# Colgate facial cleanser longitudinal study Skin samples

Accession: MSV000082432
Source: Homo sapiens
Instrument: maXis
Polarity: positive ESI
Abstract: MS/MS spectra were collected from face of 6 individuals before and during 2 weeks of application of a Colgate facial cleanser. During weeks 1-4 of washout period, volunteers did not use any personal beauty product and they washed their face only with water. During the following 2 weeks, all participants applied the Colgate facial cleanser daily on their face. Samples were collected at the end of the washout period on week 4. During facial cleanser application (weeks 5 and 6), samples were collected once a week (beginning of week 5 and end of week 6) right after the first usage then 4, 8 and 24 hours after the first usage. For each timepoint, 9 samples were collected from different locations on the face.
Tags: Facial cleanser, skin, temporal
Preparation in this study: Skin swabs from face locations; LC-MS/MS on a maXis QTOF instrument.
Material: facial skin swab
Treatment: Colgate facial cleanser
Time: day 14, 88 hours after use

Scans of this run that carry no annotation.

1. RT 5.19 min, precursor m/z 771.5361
165.084/27
177.116/43
211.210/36
215.997/31
267.175/45
268.263/918
269.265/271
270.264/87
358.295/29
371.327/999
371.918/33
372.332/330
373.335/51
374.324/33
401.007/36
442.331/28
499.023/36
613.274/31

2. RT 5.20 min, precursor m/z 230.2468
135.085/89
230.248/999

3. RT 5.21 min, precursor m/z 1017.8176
247.150/35
268.263/999
269.267/252
270.257/35
283.059/37
319.107/36
343.141/30
371.325/464
471.330/31
533.009/31
605.350/28
619.279/28
672.255/31
738.325/35
741.646/487
742.652/268
743.657/41
750.690/26

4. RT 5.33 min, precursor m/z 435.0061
155.108/55
178.928/81
206.982/999
207.997/69
208.986/67
211.136/73
224.998/80
243.175/52
282.987/253
284.980/64
297.204/49
315.163/61
326.128/65
328.261/30
359.000/473
361.000/135
435.008/86

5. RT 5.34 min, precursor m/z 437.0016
93.069/107
98.983/154
135.121/90
206.984/999
208.105/102
275.199/79
282.988/753
284.996/146
315.164/93
325.208/93
351.151/361
358.996/372
360.994/278
369.165/208
374.176/164
397.011/106
419.214/90
435.011/487

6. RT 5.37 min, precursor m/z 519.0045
98.984/58
109.004/41
206.983/999
207.986/77
208.986/87
282.989/131
284.990/244
285.991/61
360.995/198
362.001/58
362.995/147
363.995/37
438.002/42
439.000/338
440.006/103
440.999/186
516.012/129
517.005/402

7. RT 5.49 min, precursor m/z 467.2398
93.076/49
105.073/42
115.080/62
117.094/44
125.100/45
161.135/41
202.161/47
203.143/39
235.133/69
247.157/46
327.248/999
328.253/185
407.206/342
408.211/122
409.220/71
423.174/43
424.190/46
441.170/39

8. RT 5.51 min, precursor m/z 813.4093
175.101/16
327.249/359
328.254/84
329.250/18
349.229/16
407.210/29
408.228/34
409.205/31
423.166/25
429.188/999
430.192/238
431.187/38
511.345/16
729.960/16
733.444/253
734.452/94
735.460/35
811.429/16

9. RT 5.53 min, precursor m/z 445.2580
107.083/42
134.091/40
151.100/98
177.111/133
195.122/220
209.116/47
213.068/54
258.189/45
292.199/38
305.267/999
306.274/162
307.280/54
325.277/79
326.288/57
349.295/985
350.297/255
363.314/50
366.315/91

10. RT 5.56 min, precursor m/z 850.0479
229.938/38
248.920/26
282.275/31
319.937/50
348.974/30
371.280/32
451.961/41
481.025/28
500.995/31
523.951/55
534.987/27
563.963/47
655.988/45
675.983/104
808.002/999
809.007/219
810.003/82
850.047/471

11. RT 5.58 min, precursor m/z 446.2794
132.102/42
195.129/33
211.073/36
235.079/52
237.093/33
302.161/35
303.165/73
304.170/40
349.296/999
350.302/262
354.670/35
366.318/148
367.326/47
368.316/45
383.112/37
385.198/34
390.313/34
444.372/53

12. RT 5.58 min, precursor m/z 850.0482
227.929/35
245.937/64
252.285/34
288.007/34
299.922/49
319.930/35
359.945/40
371.278/51
431.947/62
451.954/41
563.975/75
655.988/44
675.976/98
808.002/999
809.000/163
810.024/48
810.076/34
850.047/458

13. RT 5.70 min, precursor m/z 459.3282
99.042/612
101.057/874
109.102/912
133.084/887
259.196/587
291.161/525
296.131/774
298.222/500
321.206/474
325.279/425
337.175/574
358.310/187
418.316/287
444.269/512
457.305/999

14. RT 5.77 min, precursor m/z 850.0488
170.112/42
277.954/62
296.299/89
297.297/48
373.199/41
399.360/68
400.358/74
431.954/107
451.945/76
543.972/91
563.968/139
675.986/157
767.513/790
768.516/363
769.511/234
807.995/999
809.012/140
850.043/565

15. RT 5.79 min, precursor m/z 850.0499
245.939/52
299.930/36
319.934/43
399.352/33
453.158/45
471.960/32
543.959/63
563.975/47
655.971/57
675.980/93
676.975/31
767.507/273
768.518/164
769.513/46
808.000/999
809.002/138
810.017/33
850.048/243

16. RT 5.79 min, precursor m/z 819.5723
89.061/23
175.130/23
296.295/999
297.300/129
298.300/27
341.267/733
342.268/210
343.278/34
363.339/27
381.199/31
399.358/816
400.362/248
421.222/390
421.341/114
422.223/119
422.335/30
423.231/32
819.573/47

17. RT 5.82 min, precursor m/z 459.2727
101.062/155
169.195/87
177.115/79
195.122/125
213.221/101
221.141/169
319.282/420
334.920/77
362.810/101
363.310/999
364.306/102
369.178/124
370.161/187
372.154/85
380.334/156
394.168/79
416.278/107
439.323/144

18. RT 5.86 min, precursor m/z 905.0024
210.953/131
238.984/101
286.962/139
288.958/103
304.974/141
314.995/101
318.951/149
380.979/183
382.976/148
394.959/204
396.959/107
470.968/186
472.962/293
642.990/122
826.992/188
901.006/210
903.003/999
905.002/952

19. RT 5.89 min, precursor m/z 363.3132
107.070/325
133.086/206
136.119/131
195.124/789
196.128/258
203.142/178
204.081/163
211.094/262
219.139/273
231.211/222
240.110/91
257.242/254
326.306/551
361.156/170
361.237/190
363.311/999

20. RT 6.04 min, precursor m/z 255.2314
101.098/222
109.102/214
125.095/142
129.097/403
136.117/243
139.146/116
150.132/233
157.128/240
163.153/298
177.164/156
219.208/559
220.213/378
223.243/73
237.146/258
237.225/788
238.211/142
255.229/999

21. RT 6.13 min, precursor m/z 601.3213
101.058/181
129.058/204
173.152/204
175.149/129
177.118/184
184.109/125
193.083/170
201.110/786
202.117/267
247.177/174
295.221/195
310.307/122
327.195/204
328.307/134
584.255/156
585.382/147
591.347/168
601.320/999

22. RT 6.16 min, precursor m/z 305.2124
89.058/352
95.088/999
96.090/539
97.105/331
99.081/439
123.116/582
159.043/467
179.174/604
183.101/367
193.087/93
211.097/137
249.153/453
253.141/115
267.171/582
276.875/345
285.213/359
303.195/481

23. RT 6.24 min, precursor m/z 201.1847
89.058/222
97.071/43
103.078/193
117.085/59
157.127/87
163.153/145
167.143/58
201.183/999

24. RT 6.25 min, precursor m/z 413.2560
133.085/67
151.096/177
165.093/33
175.115/35
227.203/28
255.109/33
262.226/33
271.227/42
281.139/34
284.297/30
309.186/40
333.299/255
334.309/103
335.319/31
375.245/30
393.284/46
395.316/35
413.252/999

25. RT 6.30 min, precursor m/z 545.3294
173.131/16
177.106/18
187.101/25
201.167/20
229.206/19
245.186/18
285.216/22
289.174/17
298.178/25
306.154/19
310.292/18
363.160/103
390.996/24
394.204/19
431.225/17
487.319/40
488.344/17
545.330/999

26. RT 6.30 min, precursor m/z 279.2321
83.085/186
91.054/124
107.083/175
109.099/124
110.105/130
121.065/130
135.079/225
149.026/999
150.027/141
153.095/171
177.164/285
193.200/143
205.084/548
209.154/340
220.209/128
261.220/389
263.233/109
277.210/107

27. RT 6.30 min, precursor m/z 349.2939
95.091/203
133.088/289
135.041/619
159.137/63
161.099/136
166.094/149
195.123/999
227.201/235
243.229/155
245.164/41
329.243/155
333.194/114
333.267/200
347.253/73

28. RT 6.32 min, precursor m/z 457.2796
93.071/160
143.105/146
149.132/162
195.120/322
195.185/217
211.081/152
215.130/149
251.181/152
269.182/173
281.240/146
285.209/152
291.240/176
377.328/999
378.334/257
395.180/298
399.264/214
451.200/192
455.323/152

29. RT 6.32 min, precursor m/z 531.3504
109.100/159
127.072/132
144.106/141
171.110/125
188.121/127
221.191/125
235.156/148
237.180/114
274.001/129
324.238/127
325.004/132
330.215/125
344.253/186
375.173/132
427.350/120
473.317/125
529.319/386
531.345/999

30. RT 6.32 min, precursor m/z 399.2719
177.092/219
194.106/124
202.113/81
242.164/109
254.248/97
281.236/247
283.262/138
287.198/69
296.297/346
297.300/158
299.161/77
317.241/73
341.264/116
353.317/107
381.308/97
388.249/71
397.332/77
399.271/999

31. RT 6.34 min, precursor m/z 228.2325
201.100/203
228.235/999

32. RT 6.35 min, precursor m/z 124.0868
123.018/135
123.118/142
124.088/999

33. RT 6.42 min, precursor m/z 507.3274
133.101/45
159.072/35
160.078/29
235.136/44
271.220/27
285.237/33
295.178/43
309.280/152
310.280/60
328.082/29
331.234/39
333.188/29
361.203/30
375.207/26
411.286/26
444.283/31
505.336/30
507.329/999

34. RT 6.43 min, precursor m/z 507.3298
85.062/56
129.088/46
162.133/38
174.089/33
177.095/32
177.111/63
179.093/42
198.113/33
199.148/33
209.150/40
243.121/32
290.108/37
299.202/31
309.280/209
327.193/36
387.745/39
455.357/65
507.329/999

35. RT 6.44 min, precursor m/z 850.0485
175.109/49
175.978/49
179.144/48
246.921/57
261.160/49
297.921/52
348.971/49
371.187/63
471.962/64
543.980/115
546.286/71
547.289/54
675.987/286
695.983/52
807.994/999
809.005/220
809.053/61
850.051/293

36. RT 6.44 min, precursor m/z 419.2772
131.087/43
189.162/30
206.202/29
207.221/34
237.156/28
269.129/29
269.155/26
297.276/105
298.280/118
330.243/27
351.257/35
363.261/28
384.325/27
400.243/33
416.384/30
417.232/33
417.371/87
419.274/999

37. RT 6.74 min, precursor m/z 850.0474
221.139/51
299.272/50
319.927/52
359.307/122
360.310/56
392.354/61
413.324/931
414.327/183
493.282/401
494.274/67
515.262/108
564.949/49
635.968/55
655.971/49
675.981/134
808.000/999
808.991/125
850.052/342

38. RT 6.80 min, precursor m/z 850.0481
245.134/56
348.975/67
359.306/59
413.324/44
431.936/48
451.950/55
471.977/49
516.263/78
523.955/41
543.956/50
560.288/57
563.994/85
655.971/129
675.980/200
707.349/40
808.002/999
809.006/251
850.050/296

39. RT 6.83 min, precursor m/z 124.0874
123.965/234
124.088/999
124.199/54

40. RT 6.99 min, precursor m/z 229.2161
111.081/167
111.117/121
115.077/116
211.130/148
212.214/95
229.219/999

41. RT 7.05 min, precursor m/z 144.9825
103.955/109
105.951/16
115.041/32
121.967/999
122.968/26
123.971/31
131.960/74
144.982/899

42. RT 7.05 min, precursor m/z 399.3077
89.063/20
107.071/512
108.072/18
109.080/19
137.135/29
187.023/31
213.158/15
268.263/15
296.296/15
317.306/63
318.308/67
319.324/21
320.325/16
338.296/20
351.300/17
379.305/15
397.271/17
399.307/999

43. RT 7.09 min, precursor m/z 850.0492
195.098/61
283.262/86
303.088/59
333.296/54
431.942/76
481.262/59
484.242/57
537.273/59
563.967/78
636.337/61
655.977/143
675.979/139
807.996/999
809.010/145
809.996/86
845.636/55
847.524/88
850.048/427

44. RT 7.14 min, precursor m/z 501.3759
89.059/61
90.069/48
109.105/34
177.113/56
195.124/141
225.150/36
257.157/31
283.266/34
311.312/40
347.209/40
361.333/109
375.182/35
405.352/53
427.316/48
499.284/53
499.334/36
499.373/117
501.375/999

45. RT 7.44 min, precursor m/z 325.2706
81.068/28
95.089/146
125.022/71
167.114/134
167.149/132
185.119/80
207.176/73
211.102/28
280.098/77
285.111/64
286.153/115
289.164/139
308.263/113
321.771/35
323.223/96
323.754/70
325.269/999

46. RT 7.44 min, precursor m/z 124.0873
123.095/95
123.963/397
124.087/999

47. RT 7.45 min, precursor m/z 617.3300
89.056/6
133.087/20
265.100/7
283.169/6
327.204/7
497.381/65
498.380/12
499.395/5
513.379/17
537.367/15
537.431/68
538.432/31
539.378/5
614.454/6
615.378/13
617.331/999

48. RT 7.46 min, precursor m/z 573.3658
89.058/40
117.094/38
133.086/195
175.096/48
221.148/36
239.148/48
275.177/40
283.179/222
299.296/72
300.292/31
313.268/38
344.219/34
493.411/999
494.413/424
495.414/146
556.363/35
566.887/38
571.279/33

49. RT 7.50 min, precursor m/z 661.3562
133.085/7
177.113/9
239.086/11
265.102/7
541.405/45
542.411/15
557.399/6
581.404/6
581.460/60
582.462/21
661.355/999

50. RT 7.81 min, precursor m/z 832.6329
87.045/103
89.061/85
95.080/88
97.100/166
113.133/85
184.074/127
221.135/131
325.159/91
337.104/86
395.350/85
462.321/111
540.340/109
553.440/80
575.499/127
770.386/95
829.589/115
829.646/81
832.641/999

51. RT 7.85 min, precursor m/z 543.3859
132.106/28
213.989/22
216.187/23
221.228/23
245.134/24
251.158/29
259.156/22
263.139/36
271.124/27
278.208/31
283.178/22
339.287/27
444.306/29
484.353/22
485.490/25
541.376/102
541.424/30
543.386/999

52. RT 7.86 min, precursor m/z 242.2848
107.083/84
242.282/999

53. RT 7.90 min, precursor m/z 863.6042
89.059/5
291.194/5
371.255/6
805.520/6
859.660/16
860.644/7
861.576/13
863.604/999

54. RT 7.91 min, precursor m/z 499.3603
105.069/42
121.100/39
133.093/32
176.093/34
177.112/30
217.141/87
242.215/101
295.262/35
298.269/34
339.297/31
381.268/43
382.278/52
419.373/168
420.373/48
425.304/40
480.441/63
497.353/156
499.359/999

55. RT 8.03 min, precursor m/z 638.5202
107.082/42
109.104/65
117.089/40
133.088/133
176.119/55
177.114/210
179.105/42
239.157/40
240.192/44
293.165/49
333.268/43
339.322/79
353.299/107
510.389/41
577.472/94
621.494/247
622.500/122
638.522/999

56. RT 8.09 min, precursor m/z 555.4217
87.042/25
89.054/36
109.067/36
117.093/42
175.133/53
179.145/25
203.134/30
211.124/34
233.175/59
240.234/36
241.223/29
299.059/24
419.285/28
479.407/32
539.383/28
552.461/55
553.368/67
555.423/999

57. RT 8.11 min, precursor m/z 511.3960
95.050/35
117.093/27
143.110/29
146.977/29
181.081/24
193.023/29
205.198/24
217.111/27
232.135/29
245.156/32
275.138/22
301.115/29
365.131/26
397.270/26
452.341/27
493.398/25
509.331/22
511.396/999

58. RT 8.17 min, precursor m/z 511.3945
87.048/53
125.132/33
168.104/31
176.148/49
182.197/36
209.113/42
209.146/38
283.288/33
285.052/31
427.309/35
441.323/36
491.421/42
494.441/43
495.405/33
509.225/31
509.407/49
509.460/65
511.396/999

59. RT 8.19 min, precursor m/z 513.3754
101.060/83
123.044/113
123.117/86
177.091/67
187.130/63
193.158/63
195.103/78
197.116/71
201.164/71
207.092/74
227.089/90
227.163/70
238.100/67
254.248/63
295.242/86
339.298/75
511.400/265
513.377/999

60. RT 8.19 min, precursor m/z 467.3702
87.044/222
95.088/89
109.098/104
126.101/101
201.169/98
236.238/92
246.219/101
259.162/55
278.139/57
305.190/83
351.297/61
439.867/72
447.233/61
447.335/80
464.379/109
465.146/75
465.352/77
467.369/999

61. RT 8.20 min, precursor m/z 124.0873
123.092/61
123.965/365
124.087/999

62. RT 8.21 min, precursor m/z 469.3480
212.130/11
213.116/12
217.162/12
253.112/11
268.235/9
270.231/12
297.188/16
317.219/7
345.235/10
365.324/10
381.349/15
411.316/9
424.940/8
466.342/23
467.329/9
467.374/101
467.549/13
469.350/999

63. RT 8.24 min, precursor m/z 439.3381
80.947/96
97.064/84
111.045/93
169.099/142
173.135/94
201.163/72
207.146/118
230.162/77
247.206/67
394.201/65
396.386/98
421.363/91
423.146/69
436.805/127
437.180/125
437.239/149
437.318/409
439.339/999

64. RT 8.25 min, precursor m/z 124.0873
122.966/8
123.098/20
123.964/199
124.036/8
124.087/999

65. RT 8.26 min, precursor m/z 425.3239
81.070/31
83.087/24
93.072/27
95.086/25
109.102/34
115.074/30
137.133/24
163.154/37
207.184/35
215.142/28
267.227/24
308.158/24
352.312/29
369.312/25
407.363/59
408.366/27
423.332/25
425.323/999

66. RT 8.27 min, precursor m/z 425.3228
109.100/20
147.117/22
149.133/27
159.126/21
177.164/34
179.113/27
179.174/21
187.108/22
201.166/36
203.182/31
205.202/39
217.196/21
247.200/20
285.267/20
324.324/21
367.345/29
407.354/22
425.324/999

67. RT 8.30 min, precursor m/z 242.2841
205.187/51
242.284/999

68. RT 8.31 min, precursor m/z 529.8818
89.058/719
97.103/567
114.097/663
177.106/999
179.102/504
221.139/959
223.120/544
229.146/639
245.196/599
253.294/607
254.143/535
259.119/591
322.229/647
341.335/727
343.139/583
507.267/535
513.328/464
527.393/631

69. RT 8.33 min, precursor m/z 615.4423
99.083/101
109.097/113
193.153/105
203.152/105
280.266/215
289.174/103
299.202/148
340.284/177
341.302/113
358.286/113
361.203/105
474.347/140
515.352/775
516.363/208
596.526/421
597.521/114
613.465/461
615.440/999

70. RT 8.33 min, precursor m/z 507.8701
97.103/711
123.118/500
125.131/557
135.120/922
141.089/624
142.170/519
169.196/826
173.131/663
177.108/500
206.176/567
215.013/519
217.104/557
226.219/999
227.185/749
244.221/672
266.166/932
341.351/509
505.327/836

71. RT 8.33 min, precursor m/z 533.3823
137.061/111
173.078/147
177.107/92
193.188/107
195.102/107
201.162/117
202.164/102
247.172/98
261.186/90
272.985/107
277.139/137
279.129/129
282.275/109
309.253/117
361.270/100
375.237/92
531.382/223
533.379/999

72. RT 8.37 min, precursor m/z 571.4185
105.070/36
150.133/38
155.112/43
177.110/35
198.091/47
247.135/38
413.279/43
429.319/207
471.328/678
472.334/133
473.329/39
539.383/71
552.495/136
553.421/53
553.508/38
569.372/48
569.439/140
571.418/999

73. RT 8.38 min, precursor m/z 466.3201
89.065/390
97.066/516
99.043/443
101.062/490
111.087/337
133.087/655
140.891/344
177.106/410
195.137/542
219.121/344
240.158/404
243.209/364
249.145/430
331.071/410
393.168/351
422.409/317
425.369/357
466.324/999

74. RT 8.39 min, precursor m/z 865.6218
114.134/7
147.083/6
192.145/7
229.157/7
391.282/6
405.199/6
415.209/5
477.361/22
505.415/6
529.297/5
595.380/5
643.431/6
844.624/6
845.560/5
861.671/10
862.667/12
863.517/6
865.621/999
